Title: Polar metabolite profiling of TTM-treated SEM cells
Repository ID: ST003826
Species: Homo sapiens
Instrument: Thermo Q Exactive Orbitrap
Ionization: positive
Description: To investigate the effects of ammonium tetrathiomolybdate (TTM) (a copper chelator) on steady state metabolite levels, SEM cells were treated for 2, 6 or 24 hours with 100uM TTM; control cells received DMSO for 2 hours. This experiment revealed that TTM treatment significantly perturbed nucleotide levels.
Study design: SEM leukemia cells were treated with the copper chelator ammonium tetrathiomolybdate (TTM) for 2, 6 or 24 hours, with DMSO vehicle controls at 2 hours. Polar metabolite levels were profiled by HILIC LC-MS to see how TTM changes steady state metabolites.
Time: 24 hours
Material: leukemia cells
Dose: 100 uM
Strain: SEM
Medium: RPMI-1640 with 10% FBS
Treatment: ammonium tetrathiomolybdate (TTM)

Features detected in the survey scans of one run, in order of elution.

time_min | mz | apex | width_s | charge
9.57 | 198.053 | 2.0e5 | 12 | -
9.57 | 242.078 | 1.7e5 | 8 | -
9.58 | 184.081 | 7.7e5 | 9 | -
9.58 | 203.067 | 4.5e5 | 23 | -
9.58 | 538.137 | 4.3e5 | 12 | -
9.58 | 201.059 | 2.8e5 | 42 | -
9.58 | 236.114 | 2.6e5 | 28 | -
9.58 | 339.109 | 2.4e5 | 23 | -
9.58 | 148.069 | 2.3e5 | 10 | -
9.58 | 145.170 | 2.1e5 | 107 | -
9.58 | 389.121 | 2.0e5 | 91 | -
9.58 | 237.170 | 1.9e5 | 595 | -
9.58 | 277.056 | 1.9e5 | 9 | -
9.58 | 85.029 | 1.6e5 | 17 | -
9.58 | 162.083 | 1.6e5 | 15 | -
9.58 | 406.136 | 1.5e5 | 8 | -
9.58 | 252.138 | 1.4e5 | 21 | -
9.58 | 387.141 | 1.4e5 | 7 | -
9.58 | 103.131 | 1.3e5 | 22 | -
9.58 | 313.104 | 1.3e5 | 22 | -
9.60 | 284.033 | 1.8e5 | 13 | -
9.60 | 275.040 | 1.8e5 | 14 | -
9.60 | 234.109 | 1.4e5 | 7 | -
9.62 | 340.029 | 6.2e5 | 20 | -
9.64 | 247.141 | 2.3e5 | 13 | -
9.64 | 295.212 | 1.9e5 | 6 | -
9.64 | 462.364 | 1.9e5 | 148 | -
9.64 | 401.141 | 1.8e5 | 20 | -
9.64 | 711.122 | 1.7e5 | 12 | -
9.64 | 264.072 | 1.2e5 | 30 | -
9.64 | 264.055 | 1.2e5 | 9 | -
9.64 | 274.104 | 1.2e5 | 12 | -
9.64 | 176.140 | 1.1e5 | 6 | -
9.66 | 136.065 | 4.3e5 | 8 | -
9.66 | 178.123 | 2.1e5 | 80 | -
9.66 | 341.099 | 1.8e5 | 55 | -
9.66 | 449.339 | 1.6e5 | 61 | -
9.66 | 115.087 | 1.6e5 | 10 | -
9.66 | 166.098 | 1.3e5 | 12 | -
9.66 | 79.021 | 1.0e5 | 8 | -
9.70 | 691.141 | 4.7e5 | 14 | -
9.70 | 563.124 | 3.8e5 | 15 | -
9.70 | 505.040 | 3.0e5 | 9 | -
9.70 | 138.065 | 2.6e5 | 15 | -
9.70 | 448.365 | 1.6e5 | 28 | -
9.70 | 549.036 | 1.4e5 | 8 | -
9.70 | 536.167 | 1.3e5 | 10 | -
9.72 | 710.120 | 6.0e5 | 21 | -
9.72 | 329.128 | 6.0e5 | 17 | -
9.72 | 543.028 | 4.1e5 | 15 | -
9.72 | 376.028 | 3.7e5 | 16 | -
9.72 | 357.009 | 1.7e5 | 10 | -
9.72 | 261.072 | 1.4e5 | 16 | -
9.72 | 748.104 | 1.4e5 | 14 | -
9.72 | 430.039 | 1.3e5 | 10 | -
9.72 | 426.126 | 1.3e5 | 16 | -
9.72 | 283.122 | 1.2e5 | 10 | -
9.74 | 134.045 | 5.3e5 | 12 | -
9.74 | 192.051 | 3.3e5 | 13 | -
9.74 | 355.013 | 2.7e5 | 13 | -
9.74 | 185.045 | 2.3e5 | 12 | -
9.74 | 274.069 | 2.1e5 | 15 | -
9.74 | 273.000 | 1.7e5 | 12 | -
9.74 | 309.080 | 1.7e5 | 10 | -
9.74 | 109.102 | 1.5e5 | 15 | -
9.74 | 414.125 | 1.4e5 | 18 | -
9.74 | 252.145 | 1.1e5 | 12 | -
9.76 | 139.056 | 7.9e5 | 13 | -
9.76 | 315.081 | 4.4e5 | 10 | -
9.76 | 273.072 | 3.1e5 | 13 | -
9.76 | 690.136 | 3.1e5 | 16 | -
9.76 | 716.159 | 2.8e5 | 15 | -
9.76 | 239.067 | 2.3e5 | 12 | -
9.76 | 377.120 | 1.8e5 | 39 | -
9.76 | 147.092 | 1.7e5 | 8 | -
9.76 | 224.056 | 1.6e5 | 16 | -
9.78 | 289.054 | 2.1e5 | 6 | -
9.78 | 452.141 | 1.9e5 | 42 | -
9.78 | 284.098 | 1.5e5 | 7 | -
9.78 | 484.168 | 1.2e5 | 18 | -
9.78 | 152.035 | 1.1e5 | 21 | -
9.80 | 185.071 | 6.0e5 | 35 | -
9.80 | 234.077 | 5.2e5 | 15 | -
9.80 | 370.135 | 4.6e5 | 18 | -
9.80 | 154.050 | 3.3e5 | 29 | -
9.80 | 530.056 | 3.0e5 | 18 | -
9.80 | 356.120 | 2.2e5 | 29 | -
9.80 | 172.117 | 2.1e5 | 18 | -
9.80 | 529.048 | 2.1e5 | 15 | -
9.80 | 157.081 | 2.0e5 | 61 | -
9.80 | 163.133 | 1.6e5 | 15 | -
9.80 | 403.136 | 1.4e5 | 8 | -
9.80 | 480.136 | 1.3e5 | 13 | -
9.80 | 456.136 | 1.3e5 | 9 | -
9.80 | 384.151 | 1.1e5 | 13 | -
9.80 | 285.072 | 1.1e5 | 7 | -
9.80 | 241.083 | 1.0e5 | 7 | -
9.82 | 173.021 | 7.6e5 | 13 | -
9.82 | 380.120 | 6.9e5 | 81 | 1
9.82 | 98.984 | 5.6e5 | 17 | -
